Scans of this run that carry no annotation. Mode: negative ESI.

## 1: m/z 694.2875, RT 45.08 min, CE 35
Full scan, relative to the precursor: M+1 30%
- 676.370,100
- 677.317,24
- 602.370,1

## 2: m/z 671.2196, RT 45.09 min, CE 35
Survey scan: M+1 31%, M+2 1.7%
- 627.303,100
- 447.183,92
- 653.353,57
- 429.128,54
- 609.375,45
- 611.343,40
- 652.494,25
- 403.250,21
- 626.585,18
- 315.178,14
- 635.204,6
- 640.572,5
- 241.079,5
- 385.151,4
- 529.394,4
- 555.665,3
- 636.416,3
- 661.618,3

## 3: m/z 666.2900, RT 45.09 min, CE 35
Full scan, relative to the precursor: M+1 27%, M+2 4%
- 636.358,100
- 605.322,52
- 648.359,47
- 647.349,20
- 606.345,15
- 633.309,15
- 634.537,9
- 591.402,8
- 631.456,6
- 522.378,5
- 517.316,5
- 573.239,4
- 508.279,3
- 630.328,3
- 487.442,3
- 656.644,3
- 615.324,3
- 465.383,2

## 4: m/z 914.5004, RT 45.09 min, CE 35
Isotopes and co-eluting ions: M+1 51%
- 896.529,100
- 870.525,5
- 442.260,2
- 890.242,2
- 878.516,1
- 784.976,1
- 853.226,1
- 897.497,1

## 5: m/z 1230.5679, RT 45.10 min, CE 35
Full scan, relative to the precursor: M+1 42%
- 1212.332,100
- 1194.428,70
- 1177.363,11
- 1195.328,8
- 607.369,5
- 897.200,5
- 721.352,4
- 1213.805,4
- 1188.260,4
- 1101.519,4
- 984.659,4
- 1210.735,4
- 1151.602,3
- 1213.189,3
- 1141.779,3
- 1186.504,3
- 967.420,3
- 564.544,3

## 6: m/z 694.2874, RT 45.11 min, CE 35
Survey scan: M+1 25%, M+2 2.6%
- 676.377,100
- 677.368,27
- 602.353,1

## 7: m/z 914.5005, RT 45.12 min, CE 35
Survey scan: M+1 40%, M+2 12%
- 896.430,100
- 870.591,6
- 442.407,3
- 884.517,3
- 785.336,3
- 768.012,2
- 883.529,2
- 869.684,2
- 897.506,2
- 871.524,2
- 784.638,1
- 852.450,1
- 800.671,1
- 865.977,1

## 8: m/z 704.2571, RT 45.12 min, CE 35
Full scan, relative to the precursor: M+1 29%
- 685.354,100
- 686.357,38
- 659.406,33
- 574.558,21
- 673.461,17
- 667.448,15
- 572.325,10
- 660.433,9
- 442.254,9
- 668.257,7
- 674.614,7
- 694.715,7
- 391.094,6
- 615.224,5
- 641.459,5
- 588.595,3
- 661.300,3
- 456.184,3

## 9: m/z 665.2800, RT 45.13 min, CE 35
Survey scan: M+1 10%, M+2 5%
- 605.451,100
- 646.498,90
- 634.418,62
- 454.334,55
- 620.518,46
- 633.275,46
- 647.400,44
- 655.896,40
- 323.395,33
- 635.385,20
- 555.968,19
- 642.978,18
- 632.414,16
- 656.560,15
- 564.844,13
- 576.973,12
- 516.408,11
- 648.200,10

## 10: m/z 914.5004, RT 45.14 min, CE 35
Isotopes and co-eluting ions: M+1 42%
- 896.610,100
- 895.909,17
- 870.432,2
- 883.551,2
- 785.560,2
- 884.365,2
- 874.216,1
- 892.811,1
- 558.572,1

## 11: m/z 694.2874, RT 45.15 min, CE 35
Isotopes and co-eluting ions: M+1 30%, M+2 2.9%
- 677.326,100
- 678.330,66
- 604.370,2
- 652.461,1
- 603.342,1

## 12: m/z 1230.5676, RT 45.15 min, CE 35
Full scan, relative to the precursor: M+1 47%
- 1212.576,100
- 1194.539,70
- 1211.636,26
- 1213.615,7
- 1177.523,7
- 837.562,6
- 1109.618,5
- 1195.674,4
- 790.478,4
- 1055.754,4
- 1176.389,4
- 1170.524,4
- 1151.632,4
- 1115.629,3
- 1186.527,3
- 786.085,3
- 1185.460,3
- 582.995,3

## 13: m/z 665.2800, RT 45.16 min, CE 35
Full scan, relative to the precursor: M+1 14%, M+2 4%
- 605.300,100
- 647.344,36
- 633.304,31
- 646.548,16
- 573.380,10
- 615.408,8
- 655.693,7
- 634.388,6
- 632.290,6
- 508.392,5
- 454.386,4
- 564.887,4
- 621.415,4
- 635.384,4
- 620.515,4
- 656.537,4
- 588.474,3
- 589.357,3

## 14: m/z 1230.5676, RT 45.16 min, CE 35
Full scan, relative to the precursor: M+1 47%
- 1213.466,100
- 1195.549,69
- 1212.324,61
- 1194.473,25
- 1187.507,16
- 1169.467,11
- 1151.647,8
- 1196.472,8
- 1027.473,7
- 1214.650,6
- 1201.553,6
- 1098.555,6
- 1178.390,5
- 971.420,5
- 787.552,5
- 809.722,4
- 589.540,4
- 918.827,4

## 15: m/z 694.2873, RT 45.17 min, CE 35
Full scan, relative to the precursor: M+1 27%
- 678.331,100
- 677.315,32
- 652.612,1
- 604.414,1

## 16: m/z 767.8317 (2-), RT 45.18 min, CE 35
- 736.734,100
- 727.839,33
- 745.643,33
- 749.466,32
- 750.411,23
- 724.438,15
- 723.398,11
- 737.482,5
- 706.697,4
- 638.415,4
- 639.590,4
- 652.480,3
- 620.500,3
- 708.182,3
- 539.456,3
- 738.506,3
- 637.434,2
- 827.242,2

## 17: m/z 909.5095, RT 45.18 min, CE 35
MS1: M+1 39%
- 627.370,100
- 891.446,11
- 277.216,8
- 865.558,8
- 530.388,7
- 628.453,5
- 890.520,5
- 803.537,5
- 433.290,3
- 389.291,2
- 824.530,2
- 793.600,2
- 625.388,2
- 740.372,2
- 878.581,2
- 486.566,2
- 549.512,2
- 866.568,2

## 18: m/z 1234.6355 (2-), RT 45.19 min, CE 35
- 1203.890,100
- 1212.861,97
- 869.472,34
- 1581.666,32
- 1216.611,31
- 1582.671,14
- 1537.709,12
- 666.475,11
- 1784.800,9
- 569.402,9
- 1766.736,8
- 870.500,8
- 1204.945,8
- 1538.733,7
- 1198.429,6
- 1767.744,6
- 1785.812,5
- 1217.661,4

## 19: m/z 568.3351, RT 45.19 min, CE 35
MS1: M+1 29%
- 524.397,100
- 467.399,4
- 538.444,3
- 550.437,2
- 549.565,2
- 453.523,1

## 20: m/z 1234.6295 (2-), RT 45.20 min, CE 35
- 1203.868,100
- 1212.889,90
- 869.450,39
- 1581.691,33
- 1216.679,21
- 1582.707,16
- 1537.676,12
- 666.430,11
- 1204.807,10
- 1784.796,9
- 569.425,9
- 870.440,8
- 1766.681,7
- 1538.814,7
- 1785.737,6
- 1767.748,6
- 1213.974,5
- 1217.592,5

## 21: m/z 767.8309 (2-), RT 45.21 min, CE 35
- 736.905,100
- 727.885,35
- 745.834,31
- 749.588,29
- 723.367,10
- 750.523,8
- 724.383,7
- 638.447,5
- 758.774,3
- 738.481,3
- 620.351,3
- 610.466,2
- 636.618,2
- 436.543,2
- 934.461,2
- 719.784,2
- 496.262,2
- 539.442,2

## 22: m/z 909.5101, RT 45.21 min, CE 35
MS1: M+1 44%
- 627.345,100
- 530.398,12
- 891.498,11
- 803.630,8
- 865.541,6
- 277.190,6
- 628.495,4
- 824.553,3
- 433.341,3
- 793.803,3
- 890.568,3
- 492.345,3
- 583.432,2
- 389.326,2
- 822.386,2
- 625.288,2
- 486.346,2
- 631.540,2

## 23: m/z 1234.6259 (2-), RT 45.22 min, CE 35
- 1204.237,100
- 1212.958,64
- 869.469,37
- 1581.673,24
- 1582.797,22
- 1213.685,20
- 1216.801,13
- 870.505,12
- 666.411,12
- 1217.787,11
- 1203.480,11
- 569.426,10
- 1537.658,8
- 1785.830,8
- 1784.793,8
- 1538.683,7
- 1766.849,6
- 1767.788,5

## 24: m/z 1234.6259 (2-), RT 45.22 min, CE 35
- 1203.583,100
- 1945.976,77
- 1212.542,57
- 1581.671,31
- 1216.572,24
- 1215.584,24
- 869.628,22
- 569.560,16
- 1204.434,15
- 1784.596,10
- 1217.259,9
- 1213.440,9
- 1723.670,7
- 1537.349,7
- 666.433,6
- 870.417,6
- 941.587,5
- 1069.405,5

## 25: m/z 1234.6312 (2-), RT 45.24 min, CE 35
- 1203.953,100
- 1212.904,85
- 869.457,41
- 1581.668,32
- 1582.649,20
- 1217.206,14
- 666.351,14
- 1784.763,13
- 1537.668,12
- 1216.427,11
- 569.457,11
- 1766.700,8
- 870.503,7
- 1977.754,6
- 1538.774,5
- 1195.439,5
- 1767.710,5
- 1205.346,5

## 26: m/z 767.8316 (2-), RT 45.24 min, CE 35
- 736.885,100
- 727.908,42
- 745.729,32
- 749.463,23
- 750.268,21
- 638.443,6
- 723.340,5
- 724.628,5
- 737.739,5
- 620.419,3
- 539.485,3
- 621.355,2
- 747.551,2
- 454.479,2
- 583.396,2
- 746.409,2
- 639.485,2
- 636.552,2

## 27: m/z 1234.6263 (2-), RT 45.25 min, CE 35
- 1212.633,100
- 1203.546,99
- 1581.657,52
- 1215.560,48
- 869.372,46
- 1216.714,38
- 1204.177,22
- 666.427,18
- 1784.873,17
- 1766.776,14
- 1722.691,13
- 1122.118,13
- 1198.417,11
- 1213.569,11
- 1740.945,10
- 1197.453,9
- 569.495,9
- 1537.443,9

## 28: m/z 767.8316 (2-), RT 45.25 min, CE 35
- 737.099,100
- 728.133,40
- 750.451,27
- 746.062,24
- 749.811,8
- 758.803,5
- 619.343,3
- 732.597,2
- 724.470,2
- 583.446,1
- 737.945,1
- 620.481,1
- 496.402,1
- 539.722,1
- 610.363,1

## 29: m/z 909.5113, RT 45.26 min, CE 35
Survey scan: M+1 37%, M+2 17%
- 627.363,100
- 891.549,10
- 530.524,9
- 803.528,8
- 865.498,8
- 277.235,6
- 890.563,4
- 628.448,3
- 433.347,2
- 486.436,2
- 824.547,2
- 583.571,2
- 492.472,2
- 780.599,2
- 395.429,2
- 723.452,2
- 549.366,2
- 389.363,2

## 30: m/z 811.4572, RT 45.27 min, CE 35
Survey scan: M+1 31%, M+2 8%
- 793.499,100
- 675.545,5
- 767.494,3
- 749.525,2
- 766.754,2

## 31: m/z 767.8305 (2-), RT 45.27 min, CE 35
- 737.089,100
- 728.115,53
- 750.331,35
- 746.047,25
- 759.001,6
- 749.506,5
- 738.002,2
- 724.582,2
- 732.521,2
- 610.244,1
- 619.485,1
- 620.392,1
- 723.690,1
- 593.494,1
- 496.176,1
- 583.548,1
- 539.360,1

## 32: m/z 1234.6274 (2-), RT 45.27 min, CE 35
- 1203.568,100
- 1212.591,85
- 1581.631,59
- 869.461,53
- 1215.515,38
- 1216.697,28
- 1537.647,22
- 1784.760,16
- 1197.542,15
- 1766.740,14
- 666.453,13
- 569.455,12
- 1204.446,11
- 1113.101,8
- 1722.740,4
- 1213.591,4
- 1182.818,4
- 1740.768,4

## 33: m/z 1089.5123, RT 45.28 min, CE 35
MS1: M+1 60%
- 1071.476,100
- 741.506,15
- 723.314,13
- 772.571,8
- 740.483,6
- 1009.645,5
- 1059.586,4
- 1052.929,4
- 684.583,3
- 842.363,3
- 1045.683,3
- 758.329,3
- 1053.635,3
- 838.428,3
- 957.499,2
- 1027.604,2
- 844.754,2
- 624.467,2

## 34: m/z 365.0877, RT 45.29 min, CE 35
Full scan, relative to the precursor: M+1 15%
- 202.034,100
- 275.131,52
- 201.020,44
- 213.112,38
- 203.062,32
- 245.020,24
- 231.108,23
- 171.096,15
- 158.939,12
- 227.064,12
- 156.990,7
- 195.108,5
- 243.099,5
- 172.991,4
- 215.068,4
- 269.072,3
- 158.069,2
- 185.065,2

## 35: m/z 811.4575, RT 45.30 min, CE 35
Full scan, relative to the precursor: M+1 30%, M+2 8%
- 793.421,100
- 675.509,4
- 749.546,2
- 794.229,1

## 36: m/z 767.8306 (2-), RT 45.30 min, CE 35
- 737.113,100
- 728.139,48
- 746.113,24
- 750.595,18
- 749.942,13
- 758.769,3
- 737.964,2
- 583.409,2
- 732.399,2
- 724.461,2
- 539.404,1
- 496.257,1
- 619.432,1

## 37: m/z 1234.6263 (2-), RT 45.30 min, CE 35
- 1203.902,100
- 1212.860,80
- 869.471,51
- 1213.632,35
- 1581.686,32
- 1204.650,31
- 1582.703,27
- 1217.370,20
- 666.373,15
- 870.453,14
- 1966.789,14
- 1537.663,11
- 569.494,10
- 1538.706,10
- 1216.460,9
- 1784.753,9
- 1767.693,9
- 1205.264,9

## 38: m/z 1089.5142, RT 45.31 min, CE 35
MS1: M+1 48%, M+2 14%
- 1071.588,100
- 723.348,23
- 1070.938,15
- 1053.464,15
- 838.368,10
- 741.085,8
- 741.703,7
- 772.669,6
- 1045.521,5
- 758.418,4
- 985.376,4
- 1059.359,3
- 1044.465,3
- 1058.143,3
- 799.498,2
- 703.115,2
- 1027.787,2
- 903.823,1

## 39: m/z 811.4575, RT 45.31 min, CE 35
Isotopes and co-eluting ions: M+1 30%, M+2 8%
- 793.452,100
- 794.436,31
- 675.457,6
- 749.560,2
- 676.485,1
- 782.559,1
- 767.529,1
- 768.595,1

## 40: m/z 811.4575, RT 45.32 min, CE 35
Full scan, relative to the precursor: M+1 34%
- 793.433,100
- 675.551,6
- 749.608,2
- 781.601,1
- 766.786,1

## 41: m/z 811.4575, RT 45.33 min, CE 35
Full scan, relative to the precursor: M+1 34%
- 793.490,100
- 794.453,57
- 675.444,4
- 676.548,3

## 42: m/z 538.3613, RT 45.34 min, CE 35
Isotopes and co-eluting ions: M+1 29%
- 228.239,100
- 494.399,11
- 194.010,3
- 423.323,2
- 508.441,2
- 422.216,2
- 520.303,2
- 379.349,2
- 213.212,2
- 210.221,1
- 521.259,1
- 529.931,1
- 328.384,1

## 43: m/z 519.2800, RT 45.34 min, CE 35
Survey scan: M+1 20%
- 275.126,100
- 501.270,34
- 223.074,13
- 241.212,6
- 243.261,4
- 475.243,4
- 268.119,3
- 267.194,3
- 502.365,2
- 457.366,2
- 180.098,2
- 357.172,2
- 269.085,2
- 354.310,1
- 277.307,1
- 249.196,1
- 489.346,1

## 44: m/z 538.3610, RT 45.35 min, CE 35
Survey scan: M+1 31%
- 228.199,100
- 494.386,10
- 520.384,3
- 379.342,3
- 508.494,3
- 422.408,3
- 194.143,3
- 519.395,2
- 423.379,2
- 328.327,2
- 493.332,1
- 267.180,1
- 213.162,1
- 387.431,1

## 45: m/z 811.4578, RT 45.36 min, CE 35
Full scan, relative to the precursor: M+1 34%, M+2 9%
- 793.450,100
- 794.421,52
- 675.463,6
- 676.537,3

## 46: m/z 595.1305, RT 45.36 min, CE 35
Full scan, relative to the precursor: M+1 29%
- 576.348,100
- 533.301,67
- 371.108,52
- 577.391,41
- 271.121,33
- 550.410,32
- 397.217,19
- 564.512,17
- 563.659,15
- 389.202,14
- 551.458,13
- 559.190,12
- 585.297,12
- 465.473,11
- 267.267,10
- 285.270,10
- 327.368,8
- 506.503,8

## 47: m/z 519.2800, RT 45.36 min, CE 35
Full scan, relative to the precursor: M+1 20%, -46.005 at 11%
- 275.182,100
- 501.246,34
- 223.093,15
- 241.145,6
- 475.233,5
- 267.063,3
- 357.214,3
- 268.104,2
- 243.289,2
- 457.512,2
- 277.200,2
- 502.457,2
- 354.335,1
- 269.117,1
- 164.028,1

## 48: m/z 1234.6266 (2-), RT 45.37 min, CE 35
- 1203.963,100
- 1212.908,94
- 869.468,47
- 1204.742,43
- 1581.703,35
- 1213.684,31
- 1582.753,31
- 666.390,19
- 1216.852,17
- 870.525,17
- 1217.693,14
- 569.485,12
- 1537.688,11
- 1784.721,11
- 1538.681,9
- 1785.790,9
- 1767.709,8
- 1583.794,8

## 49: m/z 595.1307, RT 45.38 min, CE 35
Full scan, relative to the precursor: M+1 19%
- 371.123,100
- 576.300,45
- 533.216,39
- 397.129,32
- 577.358,28
- 271.101,27
- 550.327,22
- 327.055,16
- 551.402,15
- 278.146,8
- 564.425,7
- 197.114,7
- 223.052,5
- 353.177,5
- 479.396,5
- 559.115,5
- 586.144,4
- 572.683,4

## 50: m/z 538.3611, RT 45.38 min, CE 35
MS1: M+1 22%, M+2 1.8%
- 228.247,100
- 494.362,12
- 508.415,5
- 194.170,4
- 227.247,3
- 210.142,2
- 520.251,2
- 213.201,2
- 379.365,2
- 328.338,1
- 423.330,1
- 422.365,1
- 311.187,1
- 519.445,1
- 326.220,1
- 211.202,1
- 529.460,1

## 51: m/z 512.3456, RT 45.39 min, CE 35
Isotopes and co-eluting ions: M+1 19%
- 200.184,100
- 468.368,50
- 228.179,22
- 299.259,21
- 328.329,20
- 229.183,18
- 337.311,15
- 281.283,14
- 242.229,12
- 494.227,9
- 284.308,6
- 441.360,6
- 300.292,6
- 309.311,4
- 381.316,4
- 327.339,4
- 467.412,4
- 286.314,3

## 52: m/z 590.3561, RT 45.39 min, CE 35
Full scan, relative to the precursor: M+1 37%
- 242.153,100
- 546.494,69
- 572.430,44
- 405.258,26
- 415.472,21
- 364.319,20
- 571.392,17
- 216.019,16
- 477.423,13
- 545.328,13
- 440.483,13
- 560.499,12
- 484.388,9
- 201.164,8
- 360.409,5
- 489.423,5
- 225.260,5
- 309.326,4

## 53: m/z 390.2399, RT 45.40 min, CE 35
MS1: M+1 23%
- 164.072,100
- 346.293,43
- 242.245,41
- 225.215,20
- 146.933,20
- 360.327,5
- 277.245,2
- 195.156,1

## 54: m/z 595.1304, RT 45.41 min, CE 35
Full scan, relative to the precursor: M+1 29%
- 371.058,100
- 397.120,33
- 577.107,13
- 327.211,12
- 576.351,10
- 389.063,10
- 197.081,6
- 271.087,5
- 291.114,4
- 265.150,4
- 223.149,4
- 353.147,4
- 172.980,4
- 533.215,3
- 550.371,3
- 551.523,2
- 585.714,2
- 191.035,1

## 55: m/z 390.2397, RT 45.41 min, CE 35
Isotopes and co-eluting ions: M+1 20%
- 164.060,100
- 346.283,56
- 242.194,44
- 147.006,22
- 225.139,17
- 360.328,5
- 277.158,3

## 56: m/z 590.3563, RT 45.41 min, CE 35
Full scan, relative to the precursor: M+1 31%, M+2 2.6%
- 242.163,100
- 546.435,63
- 572.373,39
- 405.398,27
- 415.409,19
- 216.021,18
- 364.236,16
- 571.325,14
- 477.417,11
- 484.434,9
- 440.494,7
- 201.228,7
- 559.898,7
- 489.431,7
- 545.580,7
- 309.279,6
- 459.392,5
- 560.546,5

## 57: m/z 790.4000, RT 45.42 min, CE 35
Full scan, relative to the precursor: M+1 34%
- 772.503,100
- 771.744,19
- 535.509,17
- 746.477,7
- 768.324,7
- 760.491,6
- 728.332,5
- 759.855,4
- 723.679,4
- 754.303,3
- 745.651,3
- 742.496,3
- 726.327,3
- 536.679,2
- 639.608,2
- 675.442,2
- 748.809,2
- 509.538,2

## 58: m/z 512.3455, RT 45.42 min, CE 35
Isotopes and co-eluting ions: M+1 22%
- 200.175,100
- 468.495,39
- 328.269,21
- 299.281,18
- 337.330,16
- 228.162,16
- 281.311,13
- 229.093,11
- 242.134,11
- 494.342,9
- 284.276,7
- 300.276,7
- 467.311,5
- 441.273,3
- 399.458,3
- 267.214,3
- 210.126,3
- 327.406,3

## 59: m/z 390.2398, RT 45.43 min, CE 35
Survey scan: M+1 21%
- 163.979,100
- 346.274,39
- 242.150,33
- 225.200,21
- 146.993,17
- 360.326,5
- 328.353,2
- 371.262,1

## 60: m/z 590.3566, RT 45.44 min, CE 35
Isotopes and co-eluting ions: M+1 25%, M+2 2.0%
- 242.132,100
- 546.432,50
- 572.300,37
- 364.272,21
- 405.312,21
- 415.312,18
- 571.291,17
- 216.060,16
- 477.552,11
- 440.406,10
- 484.423,10
- 545.346,9
- 201.142,7
- 560.397,7
- 360.374,6
- 489.481,5
- 309.212,5
- 476.831,5

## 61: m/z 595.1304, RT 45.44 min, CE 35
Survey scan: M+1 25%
- 371.059,100
- 397.072,30
- 327.196,10
- 577.090,10
- 389.100,9
- 578.395,4
- 271.197,4
- 197.050,4
- 533.316,4
- 223.017,4
- 172.923,3
- 265.016,3
- 353.163,3
- 372.148,3
- 291.143,3
- 191.029,2
- 551.318,2
- 534.387,1

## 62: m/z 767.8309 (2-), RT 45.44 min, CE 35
- 737.205,100
- 728.225,56
- 746.212,30
- 737.900,23
- 750.200,21
- 728.898,14
- 759.013,10
- 750.975,6
- 746.980,5
- 496.484,1
- 539.346,1
- 724.456,1
- 934.263,1
- 738.565,1
- 741.141,1

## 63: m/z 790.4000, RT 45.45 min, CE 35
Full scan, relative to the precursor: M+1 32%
- 772.363,100
- 535.438,21
- 771.484,19
- 746.632,11
- 754.517,10
- 760.425,9
- 745.536,7
- 728.555,4
- 536.367,3
- 759.645,3
- 724.492,3
- 747.614,3
- 736.119,2
- 636.199,2
- 517.488,2
- 513.344,2
- 742.469,2
- 562.476,2

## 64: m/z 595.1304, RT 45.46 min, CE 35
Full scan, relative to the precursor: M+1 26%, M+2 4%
- 371.082,100
- 397.077,32
- 327.119,10
- 577.082,8
- 389.157,8
- 196.997,6
- 172.968,4
- 223.015,4
- 265.119,4
- 353.184,3
- 291.049,3
- 533.280,3
- 271.191,2
- 191.013,2
- 578.355,2
- 552.333,2
- 372.174,1
- 415.179,1

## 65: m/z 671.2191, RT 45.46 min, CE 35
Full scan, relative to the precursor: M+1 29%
- 627.281,100
- 447.245,82
- 653.413,55
- 429.266,52
- 609.296,43
- 611.343,35
- 652.389,23
- 403.227,21
- 315.194,5
- 312.317,4
- 385.172,4
- 661.807,4
- 635.530,4
- 556.448,4
- 636.439,4
- 654.492,3
- 241.195,3
- 647.884,3

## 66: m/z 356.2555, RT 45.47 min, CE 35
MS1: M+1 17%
- 129.950,100
- 225.161,75
- 312.366,60
- 243.222,5
- 338.160,2
- 195.110,1
- 227.281,1
- 239.275,1
- 199.211,1
- 294.201,1

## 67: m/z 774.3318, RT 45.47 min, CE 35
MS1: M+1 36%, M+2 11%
- 756.366,100
- 730.490,59
- 517.304,17
- 388.326,13
- 499.284,5
- 712.403,4
- 516.273,3
- 738.360,3
- 627.373,3
- 367.289,3
- 744.563,3
- 534.348,2
- 643.264,2
- 349.112,2
- 645.389,2
- 743.495,2
- 275.193,2
- 238.142,2

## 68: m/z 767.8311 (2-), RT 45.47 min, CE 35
- 737.231,100
- 728.287,47
- 737.913,24
- 746.268,24
- 750.571,17
- 728.992,15
- 747.012,7
- 749.938,6
- 759.178,5
- 738.589,2
- 907.476,1
- 751.466,1
- 583.485,1
- 593.245,1
- 540.400,1
- 496.412,1

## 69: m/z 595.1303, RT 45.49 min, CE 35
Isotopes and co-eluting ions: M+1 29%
- 371.077,100
- 397.068,32
- 327.199,10
- 577.049,9
- 389.183,8
- 265.206,5
- 197.150,5
- 372.162,4
- 223.112,4
- 173.042,3
- 578.231,3
- 398.245,3
- 353.253,2
- 291.164,2
- 533.178,2
- 190.950,2
- 552.466,1
- 414.940,1

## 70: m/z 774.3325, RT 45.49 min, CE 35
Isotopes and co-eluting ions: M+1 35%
- 756.323,100
- 730.468,67
- 517.382,13
- 388.315,12
- 712.499,5
- 499.351,4
- 738.221,4
- 643.240,4
- 367.298,3
- 627.346,3
- 516.266,3
- 645.480,3
- 534.362,2
- 744.534,2
- 349.273,2
- 599.359,2
- 257.170,2
- 275.185,2

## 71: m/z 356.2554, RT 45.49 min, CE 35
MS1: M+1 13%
- 130.083,100
- 225.146,81
- 312.388,58
- 243.157,4
- 338.313,2
- 115.977,2
- 227.098,2
- 294.289,1

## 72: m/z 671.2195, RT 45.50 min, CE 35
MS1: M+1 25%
- 447.226,100
- 627.331,97
- 653.320,81
- 429.154,58
- 652.358,50
- 611.271,42
- 609.345,41
- 403.244,28
- 626.607,23
- 556.388,9
- 312.253,9
- 654.506,9
- 635.215,9
- 647.523,7
- 636.358,7
- 608.727,7
- 315.136,6
- 640.629,6

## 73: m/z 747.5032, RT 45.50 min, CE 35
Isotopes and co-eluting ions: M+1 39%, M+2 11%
- 729.454,100
- 728.738,79
- 390.330,47
- 738.078,27
- 703.435,26
- 702.560,16
- 632.484,13
- 631.397,13
- 730.437,13
- 716.478,11
- 717.466,9
- 356.352,9
- 618.494,7
- 715.147,7
- 711.061,5
- 724.963,4
- 659.521,4
- 405.424,4

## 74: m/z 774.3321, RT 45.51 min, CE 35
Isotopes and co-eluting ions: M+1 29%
- 756.356,100
- 730.504,51
- 388.379,13
- 517.394,12
- 499.349,5
- 712.425,5
- 645.449,3
- 367.123,3
- 643.366,3
- 738.338,2
- 516.367,2
- 627.309,2
- 534.404,2
- 349.215,2
- 275.210,2
- 257.150,2
- 599.524,1
- 238.126,1

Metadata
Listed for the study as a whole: food metagenome, blank sample
Mass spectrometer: LTQ-FT (Thermo Fisher Scientific)
Sample: organism: food metagenome; food: Natto
Project: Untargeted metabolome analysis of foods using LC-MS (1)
